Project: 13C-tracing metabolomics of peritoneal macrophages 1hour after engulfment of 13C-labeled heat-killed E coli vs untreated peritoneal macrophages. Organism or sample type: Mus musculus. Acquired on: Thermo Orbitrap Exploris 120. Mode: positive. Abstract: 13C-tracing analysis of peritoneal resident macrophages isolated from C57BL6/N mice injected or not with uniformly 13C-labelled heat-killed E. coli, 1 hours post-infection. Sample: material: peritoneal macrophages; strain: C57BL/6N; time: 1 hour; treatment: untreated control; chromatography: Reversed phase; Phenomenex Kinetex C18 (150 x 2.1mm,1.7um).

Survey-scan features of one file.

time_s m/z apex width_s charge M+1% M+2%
191 76.039 7.5e4 5 - - -
191 735.996 1.6e5 2 2 56 -
191 730.570 1.3e5 2 1 45 -
191 90.008 6.2e4 2 - - -
191 745.054 6.1e4 8 - - -
191 86.079 1.4e5 5 - - -
192 714.214 8.4e5 12 1 65 -
192 711.505 3.7e5 2 2 94 -
192 713.983 2.1e5 2 2 75 -
192 721.167 6.7e4 13 - - -
192 686.542 1.4e5 2 1 44 -
192 90.008 6.3e4 2 - - -
192 176.093 6.3e4 6 - - -
193 124.087 1.2e6 1 - - -
193 128.118 9.9e5 1 - - -
193 99.056 9.8e5 1 - - -
193 87.092 9.6e5 1 - - -
193 126.103 9.2e5 2 - - -
193 110.071 9.1e5 1 - - -
193 113.071 7.7e5 1 - - -
193 153.114 7.3e5 1 - - -
193 97.076 7.2e5 1 - - -
193 111.092 6.1e5 2 - - -
193 112.087 5.9e5 2 - - -
193 101.071 5.9e5 1 - - -
193 163.098 4.2e5 1 - - -
193 151.098 4.0e5 1 - - -
193 101.035 3.9e5 3 - - -
193 122.071 3.3e5 2 - - -
193 165.113 3.3e5 1 - - -
193 167.129 3.1e5 1 - - -
193 99.092 2.6e5 3 - - -
193 129.066 2.5e5 6 - - -
193 113.108 2.4e5 1 - - -
193 155.129 2.3e5 2 - - -
193 169.145 2.0e5 2 - - -
193 140.118 2.0e5 2 - - -
193 149.082 1.8e5 1 - - -
193 192.124 1.8e5 1 - - -
193 161.082 1.8e5 1 - - -
193 194.140 1.7e5 1 - - -
193 152.118 1.6e5 1 - - -
193 717.212 1.6e5 14 - - -
193 181.145 1.5e5 1 - - -
193 125.107 1.4e5 4 - - -
193 154.134 1.3e5 3 - - -
193 101.108 1.2e5 4 - - -
193 150.103 1.2e5 3 - - -
193 196.156 1.2e5 2 - - -
193 95.061 1.1e5 3 - - -
193 109.076 1.0e5 4 - - -
193 70.065 1.0e5 4 - - -
193 137.082 8.5e4 4 - - -
193 125.071 8.3e4 3 - - -
193 705.589 8.3e4 5 - - -
193 148.087 7.3e4 4 - - -
193 160.074 7.1e4 2 - - -
193 139.098 6.6e4 3 - - -
193 689.492 5.6e5 2 2 75 -
193 123.079 2.7e5 4 - - -
193 691.970 2.1e5 2 2 71 -
193 115.050 1.4e5 5 - - -
193 74.060 1.2e5 4 - - -
193 167.093 7.3e4 4 - - -
193 96.069 6.4e4 2 - - -
193 471.366 7.7e4 3 - - -
193 371.101 6.4e4 4 - - -
193 628.195 8.6e5 2 1 49 34
193 111.522 6.3e4 8 - - -
194 633.151 3.0e5 2 1 47 35
194 642.515 1.9e5 2 1 37 -
194 83.061 1.3e6 1 - - -
194 667.479 7.4e5 2 2 76 -
194 669.957 2.8e5 2 2 84 -
194 179.129 1.6e5 2 - - -
194 178.109 1.2e5 2 - - -
194 190.109 1.2e5 1 - - -
194 206.140 1.1e5 2 - - -
194 180.124 1.0e5 3 - - -
194 193.145 8.0e4 3 - - -
194 188.093 7.5e4 3 - - -
194 233.151 7.3e4 4 - - -
194 220.156 6.9e4 3 - - -
194 166.097 6.8e4 3 - - -
194 598.489 2.5e5 2 1 32 -
194 603.445 6.2e4 1 - - -
195 645.466 1.0e6 2 2 75 -
195 647.944 4.0e5 2 2 68 -
195 471.105 9.8e4 2 - - -
195 650.421 7.0e4 1 - - -
195 90.008 8.6e4 6 - - -
195 559.418 6.3e4 2 - - -
196 623.453 1.3e6 2 2 62 -
196 625.930 4.7e5 2 2 75 -
196 531.408 4.3e5 5 1 32 -
196 554.463 3.0e5 2 1 32 -
196 722.512 1.5e5 26 1 49 -
196 628.408 7.4e4 2 2 77 -
196 69.273 6.5e4 2 - - -
196 554.393 1.9e5 6 - - -
197 510.437 2.9e5 2 1 26 -
197 515.392 1.2e5 2 - - -
197 640.195 6.6e4 4 - - -
197 606.395 6.4e4 1 - - -
197 601.440 1.3e6 2 2 66 -
197 553.390 5.9e5 6 - - -
197 603.917 5.2e5 2 2 68 -
197 66.827 6.9e4 2 - - -
197 124.087 8.5e5 1 - - -
197 126.103 8.4e5 2 - - -
197 128.118 7.8e5 2 - - -
197 99.056 7.5e5 2 - - -
197 111.092 6.1e5 1 - - -
197 97.076 5.6e5 3 - - -
197 112.087 5.4e5 2 - - -
197 113.071 5.4e5 1 - - -
197 101.071 4.6e5 1 - - -
197 719.170 1.4e5 12 1 69 -
197 95.061 1.1e5 5 - - -
198 466.410 2.4e5 2 1 31 -
198 471.366 1.7e5 2 1 31 -
198 144.984 8.7e4 1 - - -
198 584.382 8.5e4 2 2 48 -
198 705.590 6.9e4 5 - - -
198 579.427 1.4e6 2 2 63 -
198 581.904 5.4e5 2 2 69 -
198 99.014 1.1e5 11 - - -
198 422.384 2.2e5 2 1 25 -
198 427.339 1.9e5 2 1 26 -
199 110.071 8.2e5 2 - - -
199 96.068 7.6e4 2 - - -
199 125.090 6.7e4 6 - - -
199 557.413 1.4e6 2 2 65 -
199 559.891 5.6e5 2 2 69 -
199 562.369 9.1e4 2 2 62 -
199 748.579 8.0e4 30 - - -
199 705.589 8.3e4 2 - - -
200 383.313 1.5e5 2 1 26 -
200 378.358 1.5e5 2 - - -
200 68.993 6.2e4 5 - - -
200 535.400 1.3e6 2 2 62 -
200 537.878 5.6e5 2 2 59 -
200 208.156 9.7e4 7 - - -
200 540.356 7.7e4 2 2 84 -
201 128.118 1.1e6 1 1 6 -
201 124.087 1.1e6 1 - - -
201 126.103 9.5e5 2 1 5 -
201 87.092 9.5e5 2 - - -
201 99.056 9.1e5 1 - - -
201 113.071 7.2e5 1 - - -
201 97.076 7.1e5 1 - - -
201 111.092 6.1e5 2 - - -
201 138.103 2.7e5 2 - - -
201 140.082 2.6e5 2 - - -
201 113.108 2.5e5 2 - - -
201 99.092 2.2e5 5 - - -
201 125.107 1.5e5 5 - - -
201 98.072 1.0e5 2 - - -
201 139.098 8.2e4 2 - - -
201 119.082 6.9e4 6 - - -
201 96.068 6.6e4 1 - - -
201 110.071 9.0e5 1 - - -
201 101.071 5.9e5 2 - - -
201 112.087 5.9e5 1 - - -
201 153.114 5.5e5 2 - - -
201 122.071 3.4e5 2 - - -
201 151.098 3.1e5 3 - - -
201 101.035 3.0e5 2 - - -
201 136.087 2.2e5 2 - - -
201 155.129 1.9e5 4 - - -
201 149.082 1.7e5 3 - - -
201 120.056 1.1e5 13 - - -
201 115.087 1.1e5 2 - - -
201 513.387 1.1e6 2 2 58 -
201 190.109 1.4e5 1 - - -
201 206.140 1.3e5 3 - - -
201 150.103 1.0e5 4 - - -
201 176.093 7.8e4 7 - - -
201 518.343 7.0e4 2 2 57 -
201 188.024 6.6e4 4 - - -
201 164.043 6.2e4 3 - - -
201 515.865 5.4e5 2 2 54 -
202 496.329 9.1e4 2 2 36 -
202 750.586 7.6e4 7 1 53 -
203 89.507 1.5e6 4 - - -
203 491.374 9.0e5 2 2 57 -
203 493.852 4.4e5 2 2 69 -
203 728.604 6.2e4 7 1 58 -
203 83.061 1.0e6 1 - - -
203 128.118 5.1e5 1 - - -
203 111.092 3.2e5 1 - - -
203 101.071 3.1e5 1 - - -
203 144.984 1.1e5 1 - - -
203 705.590 6.7e4 5 - - -
203 144.986 6.3e4 1 - - -
204 471.839 2.8e5 2 2 61 -
204 124.087 1.6e6 1 - - -
204 128.118 1.2e6 1 - - -
204 99.056 1.2e6 1 - - -
204 126.103 1.1e6 1 - - -
